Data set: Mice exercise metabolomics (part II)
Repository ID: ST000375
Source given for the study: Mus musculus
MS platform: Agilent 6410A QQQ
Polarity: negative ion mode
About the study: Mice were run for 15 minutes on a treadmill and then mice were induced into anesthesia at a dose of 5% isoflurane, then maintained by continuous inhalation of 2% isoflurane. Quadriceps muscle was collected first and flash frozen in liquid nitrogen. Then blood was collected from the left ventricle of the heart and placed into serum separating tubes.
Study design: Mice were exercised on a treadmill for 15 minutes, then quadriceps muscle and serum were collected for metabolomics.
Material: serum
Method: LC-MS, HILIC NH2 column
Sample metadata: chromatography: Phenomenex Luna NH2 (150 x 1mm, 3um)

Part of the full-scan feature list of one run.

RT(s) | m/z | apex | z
940 | 171.142 | 1.0e3 | -
940 | 116.932 | 8.1e2 | -
940 | 208.075 | 8.1e2 | -
940 | 172.837 | 7.7e2 | -
940 | 339.038 | 7.3e2 | -
940 | 235.182 | 6.9e2 | -
941 | 388.975 | 1.2e3 | -
941 | 297.828 | 1.0e3 | -
942 | 173.962 | 9.3e2 | -
942 | 350.860 | 8.1e2 | -
943 | 199.810 | 2.1e3 | -
943 | 249.038 | 1.9e3 | -
943 | 214.920 | 1.2e3 | -
943 | 311.913 | 1.1e3 | -
943 | 261.062 | 1.1e3 | -
943 | 290.912 | 8.7e2 | -
944 | 635.358 | 1.1e3 | -
944 | 314.907 | 1.0e3 | -
944 | 168.838 | 7.1e2 | -
945 | 157.129 | 1.8e3 | -
945 | 255.828 | 1.3e3 | -
945 | 325.022 | 1.3e3 | -
945 | 313.909 | 8.0e2 | -
946 | 195.912 | 1.2e3 | -
946 | 211.935 | 9.1e2 | -
946 | 212.936 | 8.2e2 | -
946 | 174.065 | 6.7e2 | -
947 | 309.105 | 2.2e3 | -
947 | 136.894 | 1.7e3 | -
947 | 199.171 | 9.1e2 | -
947 | 164.837 | 8.3e2 | -
947 | 141.017 | 7.9e2 | -
947 | 335.905 | 7.9e2 | -
948 | 268.904 | 1.4e3 | -
948 | 271.161 | 7.2e2 | -
948 | 259.923 | 6.9e2 | -
949 | 503.277 | 1.3e3 | -
949 | 339.034 | 9.5e2 | -
951 | 338.973 | 1.7e3 | -
951 | 315.044 | 1.6e3 | -
951 | 257.929 | 9.5e2 | -
952 | 291.090 | 1.6e3 | -
952 | 316.880 | 1.2e3 | -
952 | 257.925 | 7.6e2 | -
952 | 212.932 | 7.4e2 | -
952 | 129.093 | 7.1e2 | -
952 | 880.023 | 6.6e2 | -
953 | 330.921 | 1.3e3 | -
953 | 115.080 | 1.2e3 | -
953 | 325.023 | 1.1e3 | -
953 | 263.114 | 1.0e3 | -
953 | 176.897 | 9.3e2 | -
954 | 199.806 | 2.1e3 | -
954 | 176.048 | 1.2e3 | -
954 | 135.897 | 7.8e2 | -
954 | 233.105 | 7.7e2 | -
954 | 128.038 | 6.7e2 | -
954 | 477.271 | 6.6e2 | -
955 | 325.170 | 1.3e3 | -
955 | 143.110 | 1.2e3 | -
955 | 195.908 | 1.1e3 | -
955 | 488.283 | 7.5e2 | -
956 | 174.956 | 1.1e3 | -
956 | 273.887 | 9.6e2 | -
956 | 219.847 | 9.0e2 | -
956 | 997.011 | 8.4e2 | -
956 | 290.912 | 7.6e2 | -
957 | 433.296 | 1.1e3 | -
957 | 285.107 | 1.0e3 | -
958 | 339.040 | 9.9e2 | -
958 | 270.900 | 8.3e2 | -
958 | 193.061 | 6.9e2 | -
959 | 364.890 | 2.2e3 | -
959 | 163.840 | 1.4e3 | -
959 | 180.995 | 1.2e3 | -
959 | 297.823 | 1.0e3 | -
959 | 350.864 | 9.8e2 | -
959 | 144.068 | 9.3e2 | -
959 | 201.116 | 8.9e2 | -
959 | 231.121 | 8.4e2 | -
959 | 170.837 | 7.4e2 | -
960 | 217.104 | 9.2e2 | -
960 | 461.272 | 7.9e2 | -
960 | 290.907 | 7.1e2 | -
960 | 141.019 | 6.7e2 | -
961 | 205.071 | 1.0e3 | -
961 | 501.263 | 7.8e2 | 1
961 | 444.238 | 6.6e2 | -
963 | 292.897 | 2.0e3 | -
963 | 330.926 | 1.5e3 | -
963 | 325.028 | 1.0e3 | -
963 | 396.868 | 1.0e3 | -
963 | 449.291 | 7.2e2 | -
963 | 201.807 | 6.9e2 | -
963 | 250.987 | 6.7e2 | -
964 | 982.997 | 1.5e3 | -
966 | 501.273 | 6.9e2 | -
967 | 116.945 | 7.7e2 | -
968 | 117.037 | 1.8e3 | -
968 | 173.977 | 9.8e2 | -
